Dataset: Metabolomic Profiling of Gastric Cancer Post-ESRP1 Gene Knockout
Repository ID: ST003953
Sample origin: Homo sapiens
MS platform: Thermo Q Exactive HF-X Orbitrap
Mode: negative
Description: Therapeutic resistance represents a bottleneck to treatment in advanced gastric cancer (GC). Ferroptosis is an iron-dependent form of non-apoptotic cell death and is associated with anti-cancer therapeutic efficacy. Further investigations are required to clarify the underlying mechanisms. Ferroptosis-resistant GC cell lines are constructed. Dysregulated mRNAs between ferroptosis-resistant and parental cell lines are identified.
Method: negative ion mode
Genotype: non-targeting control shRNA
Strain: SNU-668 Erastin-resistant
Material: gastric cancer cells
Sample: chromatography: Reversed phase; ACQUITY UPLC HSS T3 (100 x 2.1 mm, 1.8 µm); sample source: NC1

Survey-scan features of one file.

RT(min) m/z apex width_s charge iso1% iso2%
0.47 242.0795 8.8e6 2 1 7 -
0.47 217.0479 6.9e6 2 - - -
0.47 195.0503 6.6e6 2 - - -
0.47 280.0354 6.0e6 3 - - -
0.47 170.8324 5.7e6 2 - - -
0.47 204.0039 5.6e6 3 1 6 33
0.47 136.8906 5.4e6 2 - - -
0.47 292.0721 3.9e6 2 - - -
0.48 174.0877 8.7e7 3 1 7 1
0.48 131.0816 8.2e7 3 1 6 -
0.48 210.0645 1.9e7 2 1 6 30
0.48 245.0429 1.6e7 3 1 8 26
0.48 289.0328 9.8e6 11 - - -
0.48 162.8382 8.7e6 2 - - -
0.48 377.0850 6.4e6 4 1 15 29
0.48 232.0466 5.2e6 2 - - -
0.48 197.8073 4.1e6 3 - - -
0.49 606.0732 2.1e7 2 1 19 5
0.49 102.0549 8.6e6 2 - - -
0.49 175.0716 4.1e6 2 - - -
0.49 628.0550 4.1e6 3 1 26 -
0.50 308.0984 9.3e6 2 1 11 -
0.50 185.0215 5.1e6 2 - - -
0.51 256.0591 2.8e7 3 1 9 32
0.51 323.0282 3.0e7 2 1 10 3
0.51 346.0554 6.3e6 3 1 12 -
0.52 111.0189 1.3e7 2 - - -
0.52 362.0503 9.8e6 3 1 11 -
0.52 155.0089 6.4e6 4 - - -
0.53 279.0387 7.5e7 5 1 9 33
0.53 243.0619 1.7e7 5 1 9 -
0.53 267.0733 1.7e7 3 1 12 -
0.53 112.9845 3.8e6 4 - - -
0.54 135.0303 5.7e7 6 1 6 -
0.54 131.0816 2.1e7 2 - - -
0.55 151.0252 4.9e7 6 1 6 -
0.55 78.9579 4.0e7 8 - - -
0.55 212.8863 4.3e6 9 - - -
0.55 89.0233 7.6e7 1 - - -
0.55 154.9273 3.8e7 10 - - -
0.55 156.9244 1.2e7 10 - - -
0.56 128.0343 2.0e7 5 1 8 -
0.56 82.9708 7.0e6 8 - - -
0.56 274.8869 4.7e6 7 - - -
0.57 89.0233 2.7e8 1 - - -
0.57 140.0108 4.6e6 10 - - -
0.58 96.9685 1.6e8 4 - - -
0.58 133.0132 1.1e8 5 1 5 1
0.58 78.9579 4.4e7 2 - - -
0.58 216.9279 1.7e7 6 - - -
0.58 132.9453 1.5e7 7 - - -
0.58 87.0076 8.5e6 6 1 5 79
0.58 336.8870 3.9e6 5 - - -
0.59 174.0400 4.4e7 4 1 6 -
0.59 306.0762 3.1e7 3 1 10 4
0.59 194.9458 1.6e7 5 - - -
0.59 115.0026 8.4e6 5 1 6 -
0.59 171.0071 6.4e6 6 - - -
0.59 176.9351 6.1e6 5 - - -
0.59 134.9423 5.3e6 7 - - -
0.59 328.0581 4.7e6 6 1 15 -
0.59 320.0618 4.5e6 4 1 14 -
0.59 232.9019 4.4e6 6 - - -
0.60 125.0000 1.1e7 4 1 5 39
0.60 187.0005 8.9e6 12 - - -
0.61 89.0233 5.0e8 3 - - -
0.61 606.0731 2.3e7 10 1 20 6
0.61 96.9589 1.2e7 11 - - -
0.61 565.0464 5.5e6 10 1 18 7
0.63 197.8072 7.6e6 6 - - -
0.63 160.8411 6.2e6 9 1 5 107
0.63 195.8102 5.6e6 6 - - -
0.65 91.0025 3.0e7 12 - - -
0.65 89.0383 7.3e6 4 - - -
0.65 148.9791 4.3e6 17 - - -
0.67 89.0254 6.3e6 6 - - -
0.67 89.0396 5.5e6 2 - - -
0.70 89.0385 7.9e6 5 - - -
0.70 91.0025 3.4e7 8 - - -
0.71 90.0268 1.4e7 2 - - -
0.71 579.0257 6.5e6 14 1 20 6
0.71 125.0000 4.3e6 3 - - -
0.73 208.9826 4.2e6 17 - - -
0.74 346.0552 1.2e7 2 1 13 -
0.74 116.9274 5.4e6 180 - - -
0.74 111.0189 1.3e7 4 - - -
0.74 125.0000 5.9e6 3 - - -
0.75 89.0233 6.5e8 10 1 4 1
0.75 174.0400 3.3e7 4 1 6 1
0.75 362.0502 2.3e7 3 1 11 2
0.75 187.0412 1.4e7 10 1 7 -
0.75 201.0374 9.0e6 10 1 8 -
0.76 306.0762 3.7e7 5 1 10 4
0.77 146.9820 1.3e7 17 1 4 -
0.77 328.0580 7.5e6 5 1 10 7
0.78 96.9590 8.3e6 11 - - -
0.82 540.0526 6.0e6 9 1 19 5
0.82 135.0302 7.2e7 6 - - -
0.82 96.9685 4.3e7 6 - - -
0.88 135.0301 1.1e8 4 1 6 -
